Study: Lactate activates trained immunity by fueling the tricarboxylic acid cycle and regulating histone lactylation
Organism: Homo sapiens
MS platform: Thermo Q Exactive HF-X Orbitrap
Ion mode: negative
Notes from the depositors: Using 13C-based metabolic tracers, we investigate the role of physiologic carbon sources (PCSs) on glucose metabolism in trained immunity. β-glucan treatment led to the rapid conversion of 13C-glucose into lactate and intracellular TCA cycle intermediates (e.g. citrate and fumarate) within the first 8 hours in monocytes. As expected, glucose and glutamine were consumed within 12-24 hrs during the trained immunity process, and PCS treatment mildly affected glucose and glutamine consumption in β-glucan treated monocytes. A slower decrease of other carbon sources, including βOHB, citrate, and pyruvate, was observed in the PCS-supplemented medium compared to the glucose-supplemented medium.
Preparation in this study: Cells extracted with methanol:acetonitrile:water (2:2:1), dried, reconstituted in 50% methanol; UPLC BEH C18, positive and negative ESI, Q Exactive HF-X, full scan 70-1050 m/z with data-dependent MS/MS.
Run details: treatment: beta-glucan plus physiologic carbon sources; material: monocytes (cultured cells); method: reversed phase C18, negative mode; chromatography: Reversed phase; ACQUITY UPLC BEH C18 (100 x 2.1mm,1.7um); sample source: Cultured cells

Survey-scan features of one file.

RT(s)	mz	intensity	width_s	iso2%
141	246.044	4.8e4	7	-
142	174.956	2.5e5	63	-
142	192.913	4.0e4	9	-
142	174.023	3.6e4	11	-
142	164.836	1.2e4	19	-
142	218.963	3.5e4	51	-
142	135.031	3.0e4	5	-
142	251.078	1.6e4	4	-
142	236.006	1.5e4	6	-
142	320.886	1.2e4	13	-
142	239.087	1.0e4	12	-
142	234.044	9.6e3	5	-
143	276.931	2.2e4	80	-
143	305.054	1.4e4	5	-
143	330.919	1.0e4	45	-
143	350.055	1.7e4	9	-
144	429.081	3.4e4	6	9
144	662.158	2.6e4	4	-
144	238.095	2.3e4	10	-
144	137.036	1.7e4	10	-
144	236.870	4.8e4	133	-
144	261.055	1.3e4	9	-
145	112.052	1.2e5	8	-
146	190.054	2.0e5	8	4
146	173.102	2.1e5	3	-
147	235.953	1.0e4	12	-
147	112.052	1.5e5	3	-
147	230.013	1.1e5	6	4
147	237.871	8.8e4	137	-
147	234.872	8.2e4	135	-
147	310.002	7.3e4	11	-
147	151.026	7.0e4	12	-
147	111.020	6.2e4	182	-
147	239.871	5.0e4	83	-
147	242.873	4.8e4	120	-
147	135.031	3.5e4	3	-
147	164.068	2.0e4	6	-
147	299.973	1.9e4	11	-
147	164.068	1.9e4	6	-
147	257.078	1.9e4	4	-
147	167.056	1.7e4	41	-
147	304.097	1.6e4	4	-
147	293.054	1.4e4	5	-
147	266.089	9.9e3	6	-
148	122.025	7.4e4	8	-
148	261.153	1.8e4	6	-
148	145.051	1.6e4	8	-
149	231.931	5.6e4	34	-
149	258.134	3.7e4	6	-
149	191.020	3.4e4	13	-
149	346.056	2.6e4	5	-
149	258.921	2.2e4	64	-
149	439.959	9.9e3	11	-
150	133.014	4.3e4	44	-
150	196.073	1.3e4	4	-
151	268.049	6.0e4	6	6
151	215.140	1.1e4	7	-
151	188.986	8.1e4	9	-
151	135.031	2.6e4	2	-
151	115.004	1.4e4	15	-
151	227.140	3.5e4	10	-
151	351.132	1.5e4	8	-
151	548.148	1.0e4	8	-
151	497.062	9.6e3	10	-
152	147.045	1.3e5	6	-
152	174.041	1.0e4	29	-
152	294.029	3.4e4	10	-
152	135.031	2.6e4	7	-
152	291.941	2.4e4	10	-
152	172.099	2.4e4	10	-
152	219.014	1.3e4	8	-
153	429.075	5.3e4	8	-
153	232.059	4.8e4	11	-
153	289.944	3.8e4	10	-
153	187.942	3.1e4	22	-
153	419.046	3.1e4	8	29
153	338.037	2.7e4	9	-
153	218.013	2.7e4	18	-
153	251.103	2.2e4	11	-
153	156.067	2.1e4	13	-
153	165.069	1.2e4	9	-
153	278.052	1.0e4	10	-
153	151.026	7.2e4	6	-
154	112.052	1.3e5	3	-
154	218.997	1.6e4	6	-
155	112.052	1.5e5	9	-
155	240.871	1.3e5	52	-
155	266.070	2.1e4	9	-
156	383.114	2.0e5	4	4
156	387.042	1.5e4	4	-
156	536.130	9.9e3	3	-
157	284.065	2.0e4	5	-
157	70.768	1.9e4	4	-
157	240.000	1.8e4	15	-
157	309.065	1.4e4	4	-
158	231.044	1.5e4	5	-
158	158.082	5.0e4	12	-
160	124.007	1.7e5	21	-
160	146.961	4.5e4	96	-
160	221.093	2.7e4	8	-
160	399.054	1.5e4	3	-
160	252.087	1.4e4	5	-
161	112.052	1.3e5	6	-
161	187.098	9.1e4	7	-
161	151.026	7.6e4	51	-
161	232.028	2.6e4	8	-
161	229.029	9.5e3	11	-
161	292.130	1.3e4	4	-
162	230.049	2.3e4	6	-
162	270.062	2.2e4	4	-
162	304.914	1.1e4	25	-
163	124.007	1.7e5	3	-
163	134.047	6.8e4	22	-
163	170.082	1.2e4	12	-
163	145.051	1.2e4	2	-
164	220.028	2.4e4	12	-
164	233.012	2.1e4	10	-
164	426.020	9.9e3	5	-
165	112.052	1.3e5	4	-
165	210.026	2.1e4	9	-
165	165.019	1.5e4	51	-
165	180.900	1.1e4	25	-
167	180.034	1.8e4	9	-
167	172.958	2.1e5	4	-
167	122.025	6.8e4	8	-
167	135.031	1.6e4	11	-
167	145.051	1.4e4	5	-
167	230.882	1.3e4	26	-
167	231.081	1.3e4	4	-
168	199.007	1.3e4	19	-
168	266.070	1.1e4	12	-
169	112.052	1.2e5	1	-
169	94.981	8.4e4	37	-
169	124.007	1.8e5	2	-
169	241.083	1.0e5	4	-
169	287.088	5.8e4	3	-
169	102.957	1.6e4	21	-
169	304.078	1.2e4	4	-
169	357.089	1.0e4	5	-
169	112.052	1.3e5	7	-
169	277.059	1.1e5	4	27
169	264.054	2.6e4	10	-
169	125.036	2.2e4	11	-
169	209.045	1.3e4	4	-
170	112.986	1.1e5	20	-
170	220.065	5.2e4	8	-
170	188.093	4.6e4	8	-
170	102.949	3.5e4	21	-
171	445.058	1.8e4	3	-
171	202.054	9.4e3	8	-
171	212.916	2.2e4	30	-
171	140.986	3.3e4	41	-
171	220.853	1.2e4	21	-
171	242.943	1.1e4	26	-
171	245.096	9.6e3	5	-
172	291.065	1.3e4	9	-
172	246.044	9.5e3	12	-
173	145.051	1.4e4	5	-
173	224.060	2.4e4	4	-
173	262.039	2.2e4	9	-
173	235.109	1.5e4	7	-
173	331.141	1.3e4	8	-
174	93.035	2.6e4	3	-
174	135.031	1.9e4	4	-
174	296.100	5.5e4	3	-
174	145.051	1.4e4	3	-
174	328.045	1.0e4	5	-
175	122.025	6.9e4	7	-
175	275.034	3.0e4	4	-
176	146.939	1.3e5	28	-
176	182.046	6.8e4	2	-
176	202.012	1.4e4	2	-
176	173.991	1.1e4	5	-
176	269.009	1.3e4	8	-
176	112.052	1.5e5	12	-
176	93.035	3.2e4	4	-
176	202.013	1.6e4	2	-
177	112.986	1.0e5	5	-
177	245.060	8.5e4	10	5
177	96.970	4.6e4	46	-
177	161.046	4.2e4	56	-
177	137.024	3.6e4	8	-
177	292.166	1.5e4	4	-
177	217.017	1.2e4	8	-
177	134.061	9.9e3	7	-
178	178.051	1.9e5	7	-
178	292.119	2.3e4	8	-
178	224.060	1.7e4	2	-
178	145.051	1.3e4	4	-
178	210.088	3.1e4	8	-
178	135.031	1.7e4	7	-
178	180.067	1.6e4	7	-
179	312.095	7.1e4	5	-
179	203.017	1.9e4	7	-
180	208.114	8.9e4	2	-
180	326.944	7.0e4	6	11
180	302.066	4.5e4	4	31
180	296.114	4.3e4	8	-
180	286.973	2.3e4	6	-
180	94.030	2.1e4	10	-
